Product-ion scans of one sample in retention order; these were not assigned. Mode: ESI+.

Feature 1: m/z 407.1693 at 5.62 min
287.128:10 301.144:11 329.139:15 343.155:10 347.152:16 357.135:9 361.167:12 375.151:14 389.162:14 407.172:100

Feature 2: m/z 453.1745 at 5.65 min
329.140:4 375.146:4 393.164:4 421.158:6 435.173:5 453.178:100

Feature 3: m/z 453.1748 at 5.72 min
255.101:3 343.119:3 375.149:4 391.175:4 393.169:5 409.151:3 421.111:3 421.153:5 435.165:7 453.178:100

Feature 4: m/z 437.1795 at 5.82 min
299.127:56 317.138:61 345.134:58 359.146:100 363.148:51 377.161:85 387.144:51 393.149:61 405.157:64 419.173:63

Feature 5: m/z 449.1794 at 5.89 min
311.129:4 343.156:4 357.136:3 371.148:4 387.179:4 389.160:4 405.149:4 417.156:4 431.167:5 449.186:100

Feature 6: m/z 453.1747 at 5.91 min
315.123:4 343.116:3 357.171:4 361.125:4 375.148:3 391.174:3 393.160:5 421.150:5 435.161:4 453.177:100

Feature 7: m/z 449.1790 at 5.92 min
311.127:3 325.144:3 339.123:3 343.154:3 371.150:4 389.166:4 405.149:3 417.155:5 431.171:4 449.185:100

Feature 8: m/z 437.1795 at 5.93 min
299.129:54 313.145:64 317.140:67 327.124:61 331.156:57 359.146:100 377.164:87 393.149:76 405.163:61 419.167:78

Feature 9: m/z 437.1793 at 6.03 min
299.129:8 313.144:6 327.124:7 341.140:7 359.152:10 377.163:8 393.148:8 405.156:8 419.171:7 437.185:100

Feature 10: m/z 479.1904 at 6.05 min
355.153:60 401.160:50 419.174:60 435.156:71 447.170:95 461.178:100

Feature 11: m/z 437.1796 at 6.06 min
285.111:5 299.127:8 327.121:6 341.138:5 345.135:7 359.149:7 377.165:7 405.157:9 419.171:6 437.185:100

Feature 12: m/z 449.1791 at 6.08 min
329.141:3 343.156:3 357.136:4 371.151:5 375.145:3 387.179:3 389.160:3 417.155:4 431.166:5 449.183:100

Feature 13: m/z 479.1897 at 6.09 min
327.122:46 341.139:44 355.154:49 369.135:47 373.161:49 387.145:50 401.156:54 435.156:72 447.168:96 461.179:100

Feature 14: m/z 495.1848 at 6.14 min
451.200:4 463.160:7 477.217:3 495.185:100

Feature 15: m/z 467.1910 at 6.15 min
269.117:49 297.111:45 371.151:54 389.165:45 405.188:66 407.131:49 423.158:100 431.171:44 435.167:73 449.184:97

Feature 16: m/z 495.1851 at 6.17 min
299.168:3 357.131:3 375.148:3 417.162:3 433.187:3 451.200:3 463.158:6 477.183:4 477.220:2 495.185:100

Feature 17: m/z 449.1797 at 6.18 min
297.112:3 311.130:4 329.140:4 339.124:3 371.148:5 389.162:4 405.191:3 417.156:5 431.166:4 449.182:100

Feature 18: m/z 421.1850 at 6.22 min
283.133:75 301.146:68 325.146:76 329.141:69 343.156:100 361.130:61 361.170:91 371.153:60 389.161:63 403.175:75

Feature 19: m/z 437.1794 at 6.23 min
299.127:7 313.142:6 317.138:6 327.122:7 345.133:7 359.148:10 377.160:7 405.155:7 419.165:6 437.184:100

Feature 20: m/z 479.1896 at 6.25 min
341.139:4 369.132:3 373.169:3 383.154:7 417.190:3 419.173:3 435.153:3 447.169:5 461.178:5 479.197:100

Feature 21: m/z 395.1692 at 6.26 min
257.117:17 285.114:15 289.143:16 299.129:18 303.125:17 317.140:25 335.150:18 363.148:18 377.161:25 395.173:100

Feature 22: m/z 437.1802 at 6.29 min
299.128:9 317.139:7 327.123:8 341.139:7 345.135:7 359.151:9 377.163:7 405.155:9 419.167:8 437.184:100

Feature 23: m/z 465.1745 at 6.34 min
327.122:2 327.159:2 345.131:3 387.145:2 403.173:2 405.152:3 421.183:3 433.144:5 447.156:4 465.170:100

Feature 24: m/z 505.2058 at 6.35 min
335.127:3 367.154:3 431.169:3 443.206:5 461.177:4 461.215:4 473.141:3 473.189:5 487.189:5 505.201:100

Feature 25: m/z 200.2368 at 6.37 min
116.143:1 177.070:3 195.081:1 200.237:100

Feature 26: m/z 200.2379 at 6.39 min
116.143:1 177.070:1 200.237:100

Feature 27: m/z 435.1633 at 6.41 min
315.124:5 325.145:4 357.137:5 357.163:5 375.141:7 391.172:5 403.141:7 417.145:5 417.197:5 435.157:100

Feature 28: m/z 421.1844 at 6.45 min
269.117:57 283.132:62 315.159:56 329.139:65 343.155:100 361.165:80 371.150:55 375.181:57 389.159:63 403.174:75

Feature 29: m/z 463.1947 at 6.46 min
325.145:70 329.139:56 339.160:61 367.156:57 385.162:80 403.176:58 419.170:70 431.134:66 431.176:85 445.183:100

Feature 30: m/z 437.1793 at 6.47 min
299.126:9 317.138:6 327.121:8 345.133:7 359.148:9 363.144:6 377.159:9 405.153:8 419.166:8 437.182:100

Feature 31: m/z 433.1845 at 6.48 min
309.149:6 313.144:6 327.160:8 341.139:6 355.155:10 359.150:6 373.166:8 401.160:7 415.172:7 433.189:100

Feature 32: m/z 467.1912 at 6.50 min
269.117:5 297.112:4 329.134:5 343.154:4 347.152:4 357.133:4 375.141:5 435.166:6 449.178:5 467.197:100

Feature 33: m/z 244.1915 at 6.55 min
184.120:36 216.109:48 220.031:53 229.100:100

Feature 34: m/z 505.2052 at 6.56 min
321.147:45 349.143:47 353.139:50 399.182:43 443.205:50 445.186:50 461.178:61 461.226:70 473.187:100 487.191:98

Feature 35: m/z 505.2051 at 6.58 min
337.180:49 339.158:44 367.153:50 409.164:44 427.176:52 461.179:90 461.229:75 473.141:65 473.189:100 487.193:99

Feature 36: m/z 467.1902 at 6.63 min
311.129:6 315.125:5 375.138:5 389.161:4 407.181:4 421.194:4 435.167:5 467.197:100

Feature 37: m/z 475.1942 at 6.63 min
337.145:4 355.155:4 379.157:3 383.147:3 397.166:4 415.173:3 431.211:4 443.171:5 457.181:5 475.201:100

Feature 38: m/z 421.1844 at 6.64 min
283.131:7 301.142:9 315.158:10 325.142:9 329.137:9 343.153:13 361.164:13 389.158:11 403.175:10 421.189:100

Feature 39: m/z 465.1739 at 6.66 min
327.154:3 341.137:3 355.120:3 355.147:3 369.171:3 387.181:3 421.182:4 433.142:6 447.155:4 465.167:100

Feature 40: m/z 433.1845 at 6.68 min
309.150:6 313.144:5 327.161:6 337.145:5 341.140:6 355.156:8 373.167:8 401.162:6 415.173:7 433.188:100

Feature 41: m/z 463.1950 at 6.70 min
325.145:70 343.155:63 353.140:60 357.172:64 367.156:57 371.152:58 385.164:81 403.178:73 431.172:100 445.182:82

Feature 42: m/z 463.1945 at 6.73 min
325.144:86 343.155:85 353.139:59 367.154:66 371.150:75 385.160:82 403.177:81 419.211:53 431.172:99 445.185:100

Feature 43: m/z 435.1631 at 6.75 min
311.163:65 325.142:69 343.154:76 357.132:69 357.169:100 375.141:95 375.180:69 403.133:84 403.175:66 417.193:78

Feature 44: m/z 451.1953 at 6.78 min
299.127:74 313.143:90 327.159:60 341.139:72 355.153:61 359.149:67 373.165:100 391.181:65 419.172:67 433.186:85

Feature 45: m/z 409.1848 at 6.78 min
257.116:57 271.132:73 289.141:54 299.128:72 313.144:57 317.139:63 331.154:100 349.168:53 359.150:51 391.176:51

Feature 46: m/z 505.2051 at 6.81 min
353.138:3 367.190:3 427.168:4 443.205:3 445.185:3 461.177:3 461.224:3 473.183:7 487.192:5 505.212:100

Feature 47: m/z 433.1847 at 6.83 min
295.131:6 313.142:5 327.158:6 341.138:6 355.153:9 373.165:8 387.180:5 401.160:7 415.171:7 433.187:100

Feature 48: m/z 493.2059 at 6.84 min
337.143:49 355.154:50 383.149:48 415.174:53 433.190:50 449.167:61 449.226:58 461.142:48 461.187:93 475.196:100

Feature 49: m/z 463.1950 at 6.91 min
325.144:4 339.159:3 353.137:3 357.169:3 367.154:3 385.163:4 403.178:4 419.159:3 431.168:5 463.201:100

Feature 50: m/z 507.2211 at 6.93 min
351.161:5 369.132:6 369.172:5 411.181:5 429.193:5 463.187:7 475.165:10 475.212:6 489.219:10 507.226:100

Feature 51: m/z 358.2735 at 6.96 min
266.123:1 270.117:1 284.134:1 298.113:1 298.149:1 312.166:1 326.105:1 326.141:1 340.157:1 358.273:100

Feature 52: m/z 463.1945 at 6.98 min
325.144:4 339.159:3 343.154:4 353.139:4 371.150:4 385.165:5 403.174:4 431.170:5 445.178:5 463.200:100

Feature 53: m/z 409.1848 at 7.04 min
257.117:54 271.132:78 299.128:83 303.158:63 313.144:76 317.139:98 331.155:100 349.167:81 359.148:58 377.159:59

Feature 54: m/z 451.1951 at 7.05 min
299.127:5 313.143:7 331.154:5 341.139:7 359.150:6 373.165:8 391.177:6 419.170:8 433.184:6 451.201:100

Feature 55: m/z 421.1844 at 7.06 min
283.132:8 301.142:9 311.126:8 315.158:9 329.137:9 343.153:12 361.164:11 389.158:11 403.174:9 421.187:100

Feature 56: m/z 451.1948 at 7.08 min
299.128:6 313.144:7 331.155:6 341.139:7 355.154:6 359.149:7 373.166:8 391.181:5 419.171:6 451.201:100

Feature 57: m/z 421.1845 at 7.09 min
283.132:8 301.142:9 311.127:7 315.158:8 329.138:9 343.154:13 361.164:11 389.159:11 403.170:9 421.187:100

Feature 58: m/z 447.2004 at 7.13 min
327.159:74 341.174:75 351.158:64 355.154:71 369.169:100 387.181:90 401.196:65 403.169:85 415.176:74 429.187:66

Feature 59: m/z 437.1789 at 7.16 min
257.116:5 299.127:8 313.144:5 327.122:6 345.133:7 359.149:6 377.160:7 405.151:8 419.213:5 437.176:100

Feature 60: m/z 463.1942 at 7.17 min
325.144:4 329.139:3 343.155:4 357.171:4 371.150:4 385.161:4 403.176:4 419.210:3 431.169:6 463.199:100

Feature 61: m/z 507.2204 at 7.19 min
193.085:4 337.144:5 355.154:4 369.166:6 447.165:5 463.187:6 475.158:5 475.205:6 489.218:5 507.225:100

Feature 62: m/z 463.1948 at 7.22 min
325.142:4 343.152:5 353.136:3 357.169:4 385.164:4 403.174:6 419.207:4 431.167:6 445.176:3 463.198:100

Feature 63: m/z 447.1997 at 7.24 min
295.132:61 309.148:72 327.158:70 341.174:70 351.159:69 355.153:69 369.169:98 387.179:100 415.176:76 429.189:67

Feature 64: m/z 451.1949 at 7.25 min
295.134:5 313.145:7 341.140:6 355.155:6 359.152:7 373.162:6 391.177:7 419.171:8 433.182:6 451.200:100

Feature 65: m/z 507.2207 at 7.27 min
167.069:5 219.101:5 325.088:9 355.154:5 429.187:6 447.171:5 463.198:6 475.160:5 475.206:8 507.224:100

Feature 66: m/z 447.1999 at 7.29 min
309.147:72 323.163:59 327.158:78 337.142:67 341.174:68 351.157:56 355.154:92 369.169:100 387.180:79 415.173:71

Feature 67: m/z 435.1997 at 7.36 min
315.159:59 325.142:65 329.174:64 339.158:65 343.153:91 357.169:100 375.144:67 375.179:76 385.163:60 403.174:91

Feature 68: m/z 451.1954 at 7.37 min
299.128:5 313.144:7 331.154:6 341.138:7 359.149:9 373.165:6 391.176:5 419.171:7 433.180:5 451.201:100

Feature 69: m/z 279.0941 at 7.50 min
219.056:3 219.100:3 219.134:1 223.111:2 233.131:1 237.128:2 251.106:3 251.142:3 264.112:1 279.094:100

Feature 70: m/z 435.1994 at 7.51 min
297.147:69 315.158:69 325.142:67 339.157:66 343.153:99 357.168:100 375.148:67 375.178:85 403.176:68 417.188:75

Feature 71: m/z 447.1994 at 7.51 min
309.147:5 327.159:6 337.142:5 341.173:4 355.153:6 369.170:6 387.180:7 415.174:8 429.184:5 447.204:100

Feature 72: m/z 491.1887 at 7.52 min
149.095:46 353.175:61 371.146:58 371.186:55 381.172:53 385.164:52 413.197:47 431.170:46 447.198:84 459.155:100

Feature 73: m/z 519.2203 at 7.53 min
167.070:2 367.154:3 443.206:3 457.220:3 459.203:4 475.196:3 475.237:3 487.199:4 501.215:4 519.227:100

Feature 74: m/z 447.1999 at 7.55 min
281.153:4 309.148:4 327.159:4 341.174:5 355.154:6 369.170:7 387.182:6 415.173:6 429.186:5 447.204:100

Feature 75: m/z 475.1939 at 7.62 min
337.144:3 355.155:3 369.170:3 383.145:3 383.189:3 397.202:3 431.204:4 443.161:4 443.219:3 475.191:100

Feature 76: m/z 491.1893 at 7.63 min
321.147:3 339.158:3 381.169:3 395.185:3 413.196:3 431.169:4 447.194:4 459.152:5 473.217:3 491.190:100

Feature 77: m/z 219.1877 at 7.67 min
159.116:1 177.090:1 219.186:100

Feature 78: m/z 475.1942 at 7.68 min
355.153:3 365.174:3 369.171:3 397.201:3 401.153:3 401.200:3 431.204:4 443.164:4 457.228:4 475.189:100

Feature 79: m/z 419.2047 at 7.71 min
309.150:64 313.181:63 327.160:75 341.176:100 359.150:80 359.185:84 369.172:63 387.141:72 387.180:80 401.199:69

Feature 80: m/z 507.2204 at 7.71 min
167.069:3 323.162:3 337.141:3 355.153:4 397.164:4 429.188:5 463.231:3 475.199:8 489.200:6 507.215:100

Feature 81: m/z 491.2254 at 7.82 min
116.052:8 343.997:9 353.138:6 353.175:6 399.182:6 413.195:6 419.941:5 459.166:7 473.224:6 491.229:100

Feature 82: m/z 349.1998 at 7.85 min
203.106:25 221.116:41 247.094:24 249.111:24 257.152:24 267.121:25 289.142:27 303.194:24 331.190:33 349.202:100

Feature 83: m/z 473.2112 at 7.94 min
335.164:91 353.138:82 353.174:62 367.190:71 381.170:81 395.185:69 409.201:62 413.195:100 427.214:62 441.189:85

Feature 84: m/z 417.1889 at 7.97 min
279.138:4 297.149:6 311.165:4 325.145:6 339.160:8 339.196:4 357.171:8 357.207:4 385.166:6 417.189:100

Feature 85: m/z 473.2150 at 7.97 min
321.146:3 335.162:3 353.174:3 367.193:4 395.180:4 413.195:5 429.226:3 441.189:4 455.199:5 473.222:100

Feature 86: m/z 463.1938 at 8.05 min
325.145:4 339.161:3 367.192:3 371.152:3 371.183:3 385.200:3 389.197:4 431.160:4 445.098:4 463.190:100

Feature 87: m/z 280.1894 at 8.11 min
236.024:3 248.127:1 252.108:2 252.145:3 256.027:1 260.024:4 264.018:4 265.121:2 278.036:2 280.187:100

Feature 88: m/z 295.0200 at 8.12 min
235.115:78 235.132:36 235.149:74 249.128:44 253.121:64 267.099:53 267.138:100 267.173:50 275.050:37 289.063:44

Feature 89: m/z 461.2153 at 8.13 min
323.165:66 337.181:62 341.177:77 351.160:63 365.175:67 369.171:91 383.186:82 401.198:100 429.193:91 443.200:74

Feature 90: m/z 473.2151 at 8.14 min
349.179:4 353.175:3 367.190:3 395.184:4 413.196:4 429.228:3 441.190:4 455.196:4 455.246:3 473.220:100

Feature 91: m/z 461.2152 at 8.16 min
323.165:66 327.159:71 341.175:96 351.159:70 369.164:73 383.186:92 401.198:87 429.151:63 429.193:97 443.203:100

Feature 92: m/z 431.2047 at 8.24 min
311.164:5 321.147:4 325.180:5 339.159:5 353.174:8 357.169:4 371.185:7 399.179:6 413.192:4 431.208:100

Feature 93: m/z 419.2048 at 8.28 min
299.166:7 313.148:8 313.176:8 327.161:8 341.177:13 359.189:9 369.172:9 387.181:9 401.195:8 419.210:100

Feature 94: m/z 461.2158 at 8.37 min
323.163:5 327.157:6 341.173:4 365.172:4 369.169:4 383.181:6 383.220:4 429.187:7 443.199:5 461.222:100

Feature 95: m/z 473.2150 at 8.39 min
353.175:4 367.190:4 381.170:3 395.185:3 395.220:4 413.195:3 429.226:4 441.187:5 455.249:4 473.218:100

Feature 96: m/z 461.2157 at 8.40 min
309.148:4 323.164:3 341.174:4 369.170:3 383.183:4 383.222:4 387.177:4 429.188:6 443.202:4 461.221:100

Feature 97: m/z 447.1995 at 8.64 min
327.160:4 337.146:3 355.154:4 355.192:4 369.208:5 387.219:4 397.201:4 415.168:6 415.219:3 447.195:100

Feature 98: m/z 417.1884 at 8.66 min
297.148:4 325.144:4 325.180:5 339.161:4 339.188:4 357.170:6 385.164:5 385.198:4 399.218:4 417.186:100

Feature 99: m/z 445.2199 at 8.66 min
297.149:59 325.181:84 335.165:71 353.175:91 367.191:100 385.164:65 385.203:89 401.189:59 413.197:86 427.207:63

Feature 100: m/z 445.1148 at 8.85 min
297.148:1 311.163:1 325.180:1 343.155:1 367.191:1 385.204:1 413.157:1 413.192:1 430.090:1 445.115:100

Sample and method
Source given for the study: environmental samples
Instrument: Q Exactive
Material: deep seawater dissolved organic matter
Setting: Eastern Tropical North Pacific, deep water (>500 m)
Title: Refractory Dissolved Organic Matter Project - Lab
